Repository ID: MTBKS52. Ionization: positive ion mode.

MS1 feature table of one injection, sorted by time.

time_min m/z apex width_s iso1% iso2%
4.86 812.655 9.1e0 4 - -
4.86 1594.348 3.7e1 3 - -
4.86 797.127 2.4e1 3 - -
4.86 1596.336 2.3e1 3 - -
4.86 1573.431 1.7e1 3 - -
4.86 112.956 6.1e0 3 - -
4.87 782.668 3.9e1 4 - -
4.87 649.095 3.6e1 6 - -
4.87 797.672 3.6e1 4 - -
4.87 414.067 1.7e1 4 - -
4.87 1256.203 1.3e1 3 - -
4.88 413.074 3.7e1 4 - -
4.89 385.140 3.9e1 4 - -
4.89 479.133 1.7e1 5 - -
4.90 100.509 7.1e0 4 - -
4.92 110.015 9.1e0 4 - -
4.92 143.959 7.1e0 5 - -
4.92 149.030 4.1e0 5 - -
4.92 207.066 3.7e1 5 - -
4.92 175.150 3.2e1 3 - -
4.92 596.167 1.9e1 10 - -
4.93 158.007 1.4e1 5 - -
4.93 126.965 6.1e0 5 - -
4.94 111.986 1.8e1 9 - -
4.95 516.168 3.2e1 4 - -
4.95 110.020 1.3e1 21 - -
4.95 331.176 1.3e1 4 - -
4.95 111.524 9.0e0 4 - -
4.96 567.179 3.8e1 3 - -
4.96 581.174 3.8e1 4 - -
4.96 355.122 3.5e1 3 - -
4.96 251.191 1.2e1 5 - -
4.96 145.930 7.1e0 4 - -
4.97 624.282 3.3e1 9 - -
4.97 495.131 1.9e1 5 50 -
4.97 273.171 1.5e1 6 - -
4.99 700.195 2.8e1 2 - -
4.99 347.071 2.3e1 5 - -
4.99 158.004 1.4e1 4 - -
4.99 787.217 8.1e0 4 - -
5.00 208.956 6.1e0 4 - -
5.01 189.098 1.5e1 5 - -
5.03 638.182 1.7e1 2 - -
5.03 145.928 1.5e1 4 - -
5.03 100.509 9.1e0 3 - -
5.04 701.172 2.1e1 3 - -
5.04 331.084 1.5e1 4 - -
5.04 171.995 1.4e1 10 - -
5.04 156.974 1.2e1 5 - -
5.05 594.283 3.1e1 5 - -
5.06 589.193 2.0e1 3 - -
5.06 102.017 6.5e0 4 - -
5.06 149.952 6.2e0 6 - -
5.07 111.989 1.2e1 3 - -
5.07 159.968 1.1e1 6 - -
5.07 111.518 4.1e0 4 - -
5.09 563.053 3.8e0 3 - -
5.10 177.054 1.5e1 6 - -
5.10 478.137 1.0e1 3 - -
5.12 552.265 2.9e1 4 - -
5.12 763.184 1.9e1 3 - -
5.12 156.968 9.1e0 5 - -
5.12 102.091 8.1e0 5 - -
5.13 596.180 3.2e1 3 - -
5.13 838.424 1.6e1 5 - -
5.14 774.210 1.3e1 4 - -
5.15 565.155 4.6e0 4 - -
5.16 639.204 2.8e1 5 - -
5.16 111.985 1.9e1 6 - -
5.16 609.213 9.7e0 5 - -
5.16 241.887 9.1e0 3 - -
5.16 804.281 8.1e0 6 - -
5.17 594.272 2.5e1 6 - -
5.19 800.167 1.6e1 2 - -
5.19 115.968 1.5e1 6 - -
5.19 169.977 1.3e1 5 - -
5.20 111.517 6.1e0 4 - -
5.21 186.961 4.0e1 16 - -
5.21 550.253 2.9e1 7 - -
5.21 520.206 2.5e1 3 - -
5.21 112.017 2.3e1 11 - -
5.21 110.017 1.0e1 5 - -
5.21 371.206 1.0e1 4 - -
5.21 143.958 9.2e0 5 - -
5.22 105.033 1.6e1 4 - -
5.22 156.981 9.2e0 4 - -
5.23 401.165 2.1e1 4 - -
5.23 209.158 1.6e1 3 - -
5.23 769.184 1.5e1 5 - -
5.23 779.280 5.1e0 3 - -
5.24 551.274 9.1e0 6 - -
5.26 154.995 1.8e1 6 - -
5.27 589.090 3.0e1 3 - -
5.27 523.232 1.2e1 5 - -
5.28 143.965 1.2e1 3 - -
5.28 115.969 9.1e0 5 - -
5.28 156.966 7.9e0 5 - -
5.29 1532.307 2.3e1 3 - -
5.29 983.272 1.6e1 3 75 -
5.29 605.088 1.4e1 4 - -
5.30 522.250 3.1e1 6 - -
5.31 546.051 1.8e1 4 - -
5.32 772.200 1.1e1 4 - -
5.32 114.976 1.0e1 6 - -
5.33 186.958 3.5e1 8 - -
5.33 508.117 2.6e1 4 - -
5.33 800.190 1.5e1 3 - -
5.33 537.242 7.1e0 6 - -
5.34 799.175 2.6e1 5 - -
5.36 266.071 8.0e0 2 - -
5.36 284.069 7.1e0 4 - -
5.37 112.017 2.0e1 4 - -
5.37 100.511 1.0e1 6 - -
5.37 236.171 6.1e0 5 - -
5.37 129.957 5.1e0 5 - -
5.38 816.207 2.2e1 5 - -
5.38 159.970 1.3e1 6 - -
5.39 186.964 3.9e1 3 - -
5.40 449.126 5.1e0 8 - -
5.41 147.973 3.0e0 4 - -
5.42 521.236 1.7e1 4 - -
5.45 149.032 5.1e0 4 - -
5.48 175.150 2.7e1 4 - -
5.48 130.006 7.1e0 7 - -
5.48 117.969 5.1e0 5 - -
5.49 744.227 1.6e1 4 - -
5.49 339.077 1.1e1 4 - -
5.49 100.014 4.1e0 5 - -
5.50 169.976 1.2e1 3 - -
5.50 802.193 6.1e0 3 - -
5.51 331.083 3.1e1 3 - -
5.51 769.222 6.1e0 5 - -
5.51 772.223 3.8e1 3 - -
5.51 745.215 3.0e1 5 - -
5.51 759.209 1.9e1 5 - -
5.51 100.512 1.5e1 5 - -
5.52 829.193 1.1e1 5 - -
5.53 671.215 2.0e1 4 - -
5.53 714.213 1.7e1 3 - -
5.53 154.988 1.3e1 6 - -
5.53 143.966 9.1e0 6 - -
5.55 715.203 3.1e1 4 - -
5.55 115.967 1.3e1 12 - -
5.55 836.284 9.0e0 3 - -
5.55 117.935 8.1e0 4 - -
5.55 112.515 5.1e0 10 - -
5.56 595.313 2.0e1 4 - -
5.56 115.964 1.5e1 5 - -
5.57 557.176 2.9e1 4 - -
5.57 102.033 4.1e0 5 - -
5.57 112.018 2.3e1 15 - -
5.57 110.019 1.7e1 15 - -
5.59 111.520 9.1e0 6 - -
5.63 660.211 3.1e1 3 - -
5.63 102.089 6.1e0 4 - -
5.64 111.525 9.1e0 5 - -
5.65 493.137 3.1e1 3 - -
5.65 720.233 2.6e1 7 27 -
5.65 599.303 2.4e1 3 - -
5.65 117.964 7.1e0 8 - -
5.68 156.962 8.1e0 8 - -
5.69 1037.323 3.0e0 5 - -
5.69 169.979 1.7e1 5 - -
5.70 769.215 1.2e1 5 - -
5.72 236.166 1.0e1 5 - -
5.74 112.962 1.3e1 5 - -
5.74 102.092 1.1e1 6 - -
5.74 110.020 1.9e1 5 - -
5.75 213.152 3.8e1 5 - -
5.75 655.163 7.1e0 7 - -
5.77 493.136 1.5e1 4 - -
5.77 680.192 7.1e0 5 - -
5.78 241.904 5.1e0 4 - -
5.78 155.979 5.1e0 4 - -
5.79 111.981 1.9e1 10 - -
5.80 580.138 1.3e1 7 - -
5.80 131.975 5.1e0 4 - -
5.81 143.957 1.0e1 3 - -
5.82 772.248 4.1e0 2 - -
5.84 113.017 4.1e0 4 - -
5.85 140.955 4.3e0 4 - -
5.86 227.030 3.2e1 5 - -
5.86 139.990 1.2e1 10 - -
5.88 121.028 3.0e1 4 - -
5.88 775.214 2.1e1 4 - -
5.89 139.040 4.0e1 3 - -
5.89 186.964 3.9e1 8 - -
5.89 154.996 1.9e1 8 - -
5.89 110.019 1.9e1 5 - -
5.89 233.982 1.8e1 4 - -
5.89 188.990 7.1e0 3 - -
5.91 115.968 1.8e1 11 - -
5.91 156.990 5.2e0 3 - -
5.92 689.202 2.0e1 6 - -
5.92 113.020 8.4e0 5 - -
5.93 112.958 9.0e0 4 - -
5.94 117.936 7.1e0 8 - -
5.95 169.985 1.4e1 6 - -
5.95 171.992 1.2e1 11 - -
5.95 1023.209 1.1e1 4 - -
